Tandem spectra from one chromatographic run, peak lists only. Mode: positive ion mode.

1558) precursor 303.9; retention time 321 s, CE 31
m/z, intensity [%]
304.2, 8
289.3, 9
288.2, 12
287.0, 57
286.2, 61
285.1, 100
277.1, 14
276.4, 8
275.2, 25
274.5, 11
273.1, 27
272.0, 37
271.0, 57
267.3, 15
261.0, 17
260.2, 12
259.1, 18
258.2, 7
257.2, 38
247.1, 18
245.1, 8
243.0, 18
231.2, 7
229.0, 19
227.4, 7
223.1, 8
218.2, 13
205.1, 8
201.0, 12
199.0, 12
193.2, 14
191.1, 8
189.2, 13
183.0, 8
175.3, 10
121.1, 8

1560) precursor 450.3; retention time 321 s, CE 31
m/z, intensity [%]
433.0, 100
432.3, 11
361.0, 7
360.3, 2
337.2, 2
289.0, 32
288.4, 7
216.6, 15
215.3, 1
145.0, 22

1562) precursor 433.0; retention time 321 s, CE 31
m/z, intensity [%]
433.4, 33
418.8, 25
418.1, 20
416.0, 31
415.3, 90
414.2, 27
413.0, 29
410.2, 20
408.3, 12
405.9, 15
405.0, 40
404.2, 33
403.2, 17
401.0, 100
400.0, 14
390.9, 41
389.0, 22
388.1, 43
387.1, 33
386.1, 19
376.2, 18
373.1, 85
372.3, 47
370.3, 11
365.8, 11
361.1, 18
360.0, 17
358.0, 20
354.8, 14
350.1, 11
329.3, 19
323.1, 24
308.8, 18
297.0, 12
273.7, 13
223.2, 19

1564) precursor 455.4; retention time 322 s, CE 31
m/z, intensity [%]
455.5, 100
438.3, 13
437.4, 5
436.8, 79
435.8, 9
426.4, 7
384.4, 28
383.3, 22
364.8, 13
290.9, 8
238.2, 59
216.2, 5
175.9, 6
166.1, 28
149.1, 7
148.0, 16
146.1, 7
145.0, 16

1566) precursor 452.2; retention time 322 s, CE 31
m/z, intensity [%]
435.1, 5
434.0, 100
433.3, 15
361.9, 7
360.7, 2
289.9, 22
289.0, 14
217.9, 4
216.9, 7
216.1, 2
146.1, 5
145.0, 12

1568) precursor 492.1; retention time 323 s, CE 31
m/z, intensity [%]
490.6, 14
484.9, 11
483.4, 34
482.3, 14
477.5, 11
476.3, 14
475.4, 52
474.8, 99
474.0, 34
473.3, 33
472.3, 8
463.0, 9
460.9, 21
459.8, 11
458.9, 100
448.1, 7
445.1, 23
444.5, 25
435.8, 7
432.8, 36
431.4, 14
429.6, 8
427.0, 68
418.9, 15
413.2, 7
401.5, 7
381.3, 20
374.5, 7
357.3, 11
356.6, 7
288.9, 13
288.0, 8
272.5, 9
254.2, 10
243.2, 7
241.4, 7

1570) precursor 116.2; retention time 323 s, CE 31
m/z, intensity [%]
116.2, 2
84.1, 5
71.1, 1
70.1, 100

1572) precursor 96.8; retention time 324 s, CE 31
m/z, intensity [%]
79.4, 25
69.0, 61
55.0, 100

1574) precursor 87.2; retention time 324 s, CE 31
m/z, intensity [%]
87.2, 1
69.1, 63
59.1, 1
57.2, 10
55.1, 100

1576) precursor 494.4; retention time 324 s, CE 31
m/z, intensity [%]
482.4, 2
477.3, 2
476.3, 100
433.1, 1
184.2, 34

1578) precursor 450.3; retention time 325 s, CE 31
m/z, intensity [%]
438.3, 1
433.0, 100
431.5, 2
361.0, 8
360.1, 1
289.0, 32
288.3, 7
216.7, 13
215.5, 1
145.1, 14
144.5, 5

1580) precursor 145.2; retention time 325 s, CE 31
m/z, intensity [%]
127.1, 51
103.1, 6
101.1, 1
99.2, 3
98.1, 2
86.1, 7
85.1, 100

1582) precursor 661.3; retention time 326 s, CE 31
m/z, intensity [%]
644.5, 1
643.4, 29
642.7, 11
640.2, 1
629.4, 3
628.4, 4
617.0, 1
615.2, 2
614.2, 2
610.9, 2
604.7, 1
601.7, 1
600.6, 6
599.4, 2
596.5, 1
592.5, 2
587.8, 1
586.9, 1
586.2, 2
573.0, 1
559.5, 1
558.6, 1
525.1, 1
520.5, 100
483.1, 1
481.2, 2
480.1, 2
476.3, 1
356.8, 1
339.4, 1
330.7, 1
325.1, 1
292.4, 3

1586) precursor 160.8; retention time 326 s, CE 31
m/z, intensity [%]
146.8, 1
144.1, 4
143.0, 15
142.1, 7
133.2, 3
132.0, 3
129.0, 100
128.1, 11
119.0, 2
118.1, 5
116.9, 5
115.2, 3
114.0, 5
101.2, 1
87.2, 1

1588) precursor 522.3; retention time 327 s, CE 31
m/z, intensity [%]
505.0, 100
504.4, 15
503.4, 13
461.3, 2
433.0, 11
431.7, 1
391.3, 2
360.9, 14
359.9, 2
288.9, 52
216.7, 14
215.6, 2
184.1, 3
145.0, 1

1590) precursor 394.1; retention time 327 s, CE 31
m/z, intensity [%]
394.2, 8
377.4, 100
375.2, 14
370.1, 7
362.3, 7
361.2, 3
351.4, 4
349.4, 7
347.3, 5
335.2, 6
325.2, 3
319.3, 9
309.3, 3
308.1, 5
303.4, 3
285.2, 63
277.3, 3
267.2, 42
257.2, 8
243.4, 7
241.1, 3
239.3, 6
223.4, 3
221.0, 3
209.3, 4
201.2, 19
197.1, 10
187.3, 8
182.9, 3
163.2, 4
161.3, 5
157.2, 4
151.0, 3
149.1, 5
135.0, 5
119.0, 3

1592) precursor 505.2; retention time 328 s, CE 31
m/z, intensity [%]
505.5, 32
494.8, 14
491.0, 17
490.0, 14
487.3, 21
486.4, 13
481.8, 14
478.4, 29
477.4, 24
476.6, 35
475.2, 45
474.4, 16
473.1, 100
472.3, 17
466.7, 15
463.3, 22
461.3, 31
460.4, 13
458.7, 19
456.9, 24
449.7, 14
449.0, 16
443.9, 19
442.4, 12
435.4, 31
433.9, 15
415.5, 27
407.2, 25
402.8, 14
379.6, 19
376.5, 12
364.4, 11
338.5, 37
337.4, 31
273.0, 26
242.9, 11

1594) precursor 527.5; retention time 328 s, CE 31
m/z, intensity [%]
527.3, 100
510.2, 9
509.4, 55
508.6, 41
455.6, 12
440.5, 13
437.2, 6
434.7, 18
363.2, 24
289.9, 17
219.6, 4
168.1, 9
159.1, 10

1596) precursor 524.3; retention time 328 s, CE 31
m/z, intensity [%]
507.0, 5
505.9, 100
434.1, 6
433.5, 3
432.6, 2
362.0, 7
361.2, 5
360.4, 1
291.1, 1
289.9, 19
289.0, 17
288.3, 2
217.7, 4
216.8, 6
216.0, 2

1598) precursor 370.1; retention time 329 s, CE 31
m/z, intensity [%]
353.1, 100
351.3, 4
341.1, 2
337.2, 4
335.3, 17
323.3, 1
311.0, 2
308.4, 1
281.2, 1
263.2, 2
261.2, 43
243.2, 13
177.2, 1
163.0, 1

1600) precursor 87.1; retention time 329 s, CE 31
m/z, intensity [%]
87.2, 3
69.1, 70
57.1, 11
55.1, 100

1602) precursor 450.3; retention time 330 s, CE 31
m/z, intensity [%]
440.7, 1
440.1, 1
438.3, 4
433.1, 100
432.4, 24
431.2, 4
419.4, 3
418.5, 3
417.5, 5
416.8, 3
403.2, 1
361.0, 11
360.1, 1
358.8, 1
289.0, 41
288.1, 4
216.8, 12
216.0, 4
214.3, 1
145.1, 20
144.4, 3

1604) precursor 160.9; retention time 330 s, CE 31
m/z, intensity [%]
144.2, 2
143.2, 8
142.1, 4
133.1, 3
132.1, 2
129.1, 100
128.1, 5
119.1, 1
118.0, 5
117.0, 4
115.1, 1
114.1, 2

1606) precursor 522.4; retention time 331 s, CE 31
m/z, intensity [%]
512.2, 1
505.1, 83
504.3, 77
491.3, 1
490.2, 2
489.2, 5
433.1, 7
432.3, 2
360.9, 12
359.9, 1
289.0, 39
288.2, 5
216.8, 9
216.0, 3
184.1, 100
145.1, 1

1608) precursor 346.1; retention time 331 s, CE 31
m/z, intensity [%]
329.1, 100
327.2, 2
315.0, 1
313.0, 8
311.3, 25
285.1, 3

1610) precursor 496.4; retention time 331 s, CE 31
m/z, intensity [%]
479.4, 2
478.4, 100
463.2, 1
184.1, 35

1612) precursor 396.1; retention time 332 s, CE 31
m/z, intensity [%]
380.7, 7
379.4, 100
378.4, 19
377.3, 26
369.0, 3
367.1, 4
365.3, 7
364.4, 11
363.3, 21
361.1, 11
359.7, 7
353.3, 9
351.1, 4
350.0, 5
349.4, 6
339.3, 4
337.3, 5
336.6, 5
335.2, 3
333.1, 4
324.5, 17
323.4, 9
322.1, 5
321.2, 6
310.4, 3
309.3, 4
307.4, 3
297.0, 3
287.2, 26
269.2, 14
267.2, 3
265.3, 13
264.6, 13
203.4, 4
153.1, 44
134.1, 14

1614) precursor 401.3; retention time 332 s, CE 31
m/z, intensity [%]
392.8, 100
386.0, 15
384.9, 34
384.1, 60
383.2, 91
382.0, 8
381.0, 11
369.2, 48
367.5, 12
365.5, 25
356.1, 46
354.9, 31
353.8, 15
343.1, 16
341.0, 17
340.3, 13
333.1, 16
329.3, 8
325.8, 16
324.3, 24
320.3, 10
315.3, 10
313.1, 28
311.2, 11
309.4, 15
307.4, 9
297.6, 13
295.5, 8
291.2, 8
283.3, 18
275.2, 9
273.5, 10
257.4, 10
218.3, 16
216.1, 9
151.3, 12

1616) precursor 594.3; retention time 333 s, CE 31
m/z, intensity [%]
577.1, 100
576.5, 20
505.0, 16
503.9, 2
433.1, 14
432.5, 11
431.2, 1
360.9, 19
360.3, 5
289.0, 61
288.3, 12
216.7, 14
215.7, 2

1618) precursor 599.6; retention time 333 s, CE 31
m/z, intensity [%]
599.7, 88
585.1, 5
584.3, 8
582.4, 5
581.2, 100
580.3, 6
568.2, 9
566.9, 7
553.0, 20
551.7, 7
549.4, 9
539.2, 4
534.7, 5
528.9, 2
527.4, 15
524.4, 14
449.9, 3
447.1, 2
437.0, 8
435.4, 2
433.3, 9
417.1, 5
374.0, 4
365.1, 4
363.2, 7
309.2, 7
306.6, 3
291.9, 4
291.0, 21
290.2, 3
273.9, 2
255.8, 12
221.3, 2
217.3, 6
215.3, 5
172.0, 2

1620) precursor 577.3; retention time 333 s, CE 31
m/z, intensity [%]
575.1, 21
568.0, 19
567.3, 44
563.1, 22
562.1, 22
559.4, 100
558.6, 33
555.7, 38
552.9, 26
549.0, 30
546.5, 20
545.8, 49
545.1, 71
544.2, 65
534.3, 42
530.6, 48
522.4, 19
521.2, 84
520.4, 59
519.3, 24
518.2, 22
517.2, 20
515.5, 37
511.8, 18
504.3, 25
503.3, 34
502.3, 19
499.6, 18
490.3, 25
475.4, 16
433.3, 26
422.0, 18
414.3, 33
411.2, 26
409.3, 17
350.3, 17

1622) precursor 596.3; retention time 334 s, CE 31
m/z, intensity [%]
579.1, 1
578.1, 100
577.3, 77
576.5, 16
505.9, 13
504.8, 10
503.5, 1
434.0, 14
433.0, 13
432.1, 5
361.9, 11
360.9, 20
359.8, 4
289.9, 32
289.0, 41
288.4, 10
217.7, 4
216.6, 12

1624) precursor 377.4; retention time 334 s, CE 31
m/z, intensity [%]
369.7, 5
360.5, 24
359.5, 100
358.6, 48
346.3, 5
345.3, 50
344.3, 19
341.2, 22
334.0, 25
332.0, 5
327.8, 7
319.2, 7
318.4, 7
314.4, 6
313.4, 6
312.4, 6
306.4, 15
302.8, 9
301.8, 11
295.8, 9
293.3, 5
292.3, 6
288.3, 8
283.2, 5
264.2, 11
254.4, 10
252.3, 5
235.2, 7
234.3, 11
209.2, 16
196.5, 8
184.1, 7
171.2, 7
168.2, 7
148.1, 6
135.2, 10

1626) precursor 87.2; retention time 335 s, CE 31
m/z, intensity [%]
69.1, 67
57.2, 9
55.1, 100

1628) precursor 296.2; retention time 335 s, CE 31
m/z, intensity [%]
279.2, 100
277.1, 2
265.1, 1
263.1, 2
261.2, 12
243.2, 7
232.9, 2
223.2, 3
210.3, 1
209.1, 2
195.1, 1
183.2, 2
179.1, 2
165.2, 3
151.2, 2
137.1, 2
123.2, 1
109.1, 2
95.1, 1

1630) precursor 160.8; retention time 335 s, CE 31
m/z, intensity [%]
144.1, 2
143.0, 12
142.0, 3
133.1, 3
129.1, 100
128.0, 6
119.1, 2
118.1, 3
117.1, 3
115.0, 1
114.1, 2
105.2, 1
101.2, 2
87.2, 1

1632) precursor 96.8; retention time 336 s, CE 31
m/z, intensity [%]
79.2, 55
69.2, 24
55.2, 100

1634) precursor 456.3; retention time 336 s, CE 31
m/z, intensity [%]
439.1, 100

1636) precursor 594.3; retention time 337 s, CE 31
m/z, intensity [%]
577.2, 100
576.4, 16
575.6, 6
563.3, 2
562.4, 6
561.3, 19
560.0, 1
549.2, 2
548.5, 1
547.3, 3
543.6, 3
535.3, 2
533.0, 2
530.6, 2
529.4, 1
519.2, 1
505.0, 15
503.8, 2
445.1, 1
432.9, 22
431.7, 3
393.0, 1
374.8, 1
365.2, 1
360.8, 22
359.5, 3
355.0, 2
328.2, 1
317.9, 1
310.6, 1
309.4, 5
288.9, 68
216.8, 10
216.0, 5

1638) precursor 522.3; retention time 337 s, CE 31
m/z, intensity [%]
522.7, 9
512.9, 1
506.4, 2
504.9, 100
503.4, 18
491.2, 2
490.3, 4
489.4, 13
478.4, 1
477.2, 2
475.3, 2
467.4, 1
461.3, 4
453.1, 3
447.4, 2
433.0, 8
432.2, 4
430.5, 1
421.4, 1
419.2, 2
407.5, 2
391.2, 1
377.4, 1
373.3, 1
367.3, 5
360.8, 13
294.3, 2
293.3, 10
288.8, 42
285.0, 2
216.8, 10
216.2, 5
209.2, 1
195.0, 2
184.2, 2
144.9, 1

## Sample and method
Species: Rattus norvegicus
Acquired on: Thermo Q Exactive Orbitrap
This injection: method: positive mode, reversed phase C18-PFP; material: brain tissue; chromatography: Reversed phase; ACE Excel 2 C18-PFP (100 x 2.1mm, 2um)
Project: Cocaine administration and withdrawal
